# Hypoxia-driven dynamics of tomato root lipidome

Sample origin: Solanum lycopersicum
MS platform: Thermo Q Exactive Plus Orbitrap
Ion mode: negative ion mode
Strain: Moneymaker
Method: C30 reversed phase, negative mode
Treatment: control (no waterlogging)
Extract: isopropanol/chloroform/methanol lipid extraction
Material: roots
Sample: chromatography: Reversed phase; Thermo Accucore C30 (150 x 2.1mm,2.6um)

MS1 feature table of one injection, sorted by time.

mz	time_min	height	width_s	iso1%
146.922	16.64	3.4e5	307	-
260.899	16.64	2.7e5	18	-
198.864	16.64	2.1e5	19	-
215.128	16.64	5.1e4	16	-
210.848	16.64	5.1e4	10	-
274.896	16.67	2.4e5	16	-
844.608	16.67	1.9e5	13	56
158.968	16.67	1.6e5	83	-
242.906	16.67	1.5e5	19	-
144.865	16.67	5.3e4	14	-
331.829	16.67	5.2e4	22	-
137.891	16.67	5.2e4	21	-
256.906	16.70	3.9e5	19	-
712.574	16.70	2.4e5	11	51
112.945	16.70	1.6e5	43	-
158.909	16.70	1.1e5	18	-
749.534	16.72	2.4e5	14	44
102.931	16.72	2.0e5	78	-
699.498	16.72	1.2e5	24	-
814.606	16.72	9.9e4	10	46
780.561	16.72	7.7e4	8	-
826.554	16.75	2.0e5	11	52
115.915	16.75	1.7e5	40	-
100.925	16.78	5.6e5	48	-
112.980	16.78	2.2e5	29	-
144.916	16.78	9.0e4	24	-
335.912	16.78	5.0e4	14	-
189.920	16.80	4.9e5	413	-
158.892	16.80	7.0e4	14	-
704.524	16.83	5.0e4	13	-
738.508	16.86	1.3e5	13	56
641.184	16.86	6.3e4	22	-
134.894	16.91	4.8e5	10	-
597.189	16.91	2.6e5	40	38
891.469	16.91	6.3e4	13	-
643.179	16.94	4.5e5	14	48
768.555	16.94	3.8e5	13	55
930.660	16.94	2.3e5	11	53
583.137	16.94	1.1e5	72	-
529.426	16.94	5.5e4	8	-
712.492	16.94	5.1e4	11	-
112.980	16.96	2.2e5	34	-
437.206	16.96	1.8e5	32	-
629.127	16.96	1.3e5	69	-
521.340	16.96	1.1e5	16	38
144.917	16.96	8.2e4	35	-
158.892	16.99	7.9e4	22	-
112.981	17.02	2.0e5	14	-
101.929	17.02	5.0e4	16	-
134.921	17.04	2.3e5	18	-
160.892	17.04	1.0e5	74	-
806.592	17.04	7.6e4	8	43
197.856	17.04	6.0e4	27	-
630.129	17.07	6.4e4	35	-
100.945	17.07	6.3e4	14	-
130.928	17.10	4.0e5	32	-
101.923	17.10	1.7e5	43	-
116.886	17.10	8.6e4	50	-
217.854	17.10	7.6e4	348	-
844.608	17.12	3.0e5	14	51
144.916	17.12	9.1e4	27	-
826.561	17.15	2.0e5	14	54
115.915	17.15	1.7e5	38	-
884.640	17.15	7.0e4	13	57
144.866	17.15	6.3e4	29	-
802.577	17.20	5.7e4	14	-
856.608	17.23	2.3e5	13	48
832.608	17.26	4.3e5	14	53
127.039	17.26	9.6e4	29	-
794.571	17.28	1.4e5	11	34
551.199	17.28	1.3e5	83	33
801.574	17.28	1.2e5	13	-
115.879	17.28	1.1e5	34	-
116.887	17.28	7.2e4	40	-
840.577	17.28	7.2e4	16	65
584.139	17.28	5.2e4	40	-
415.882	17.28	5.2e4	51	-
128.927	17.31	2.5e5	269	-
113.024	17.31	1.1e5	35	-
146.938	17.31	9.6e4	133	-
112.998	17.31	8.1e4	46	-
158.892	17.31	6.1e4	11	-
119.933	17.34	7.1e4	58	-
158.965	17.34	6.5e4	45	-
112.991	17.34	5.5e4	59	-
193.931	17.34	5.2e4	13	-
134.921	17.36	2.3e5	13	-
117.924	17.36	2.3e5	377	-
115.924	17.36	1.8e5	408	-
160.892	17.36	1.5e5	21	-
158.981	17.36	1.2e5	58	-
144.959	17.36	1.0e5	153	-
130.928	17.39	4.3e5	128	-
112.945	17.39	1.5e5	35	-
158.909	17.39	1.1e5	69	-
142.979	17.39	5.7e4	24	-
615.075	17.39	5.2e4	38	-
115.925	17.44	8.2e4	142	-
115.915	17.47	1.7e5	29	-
116.931	17.47	8.2e4	154	-
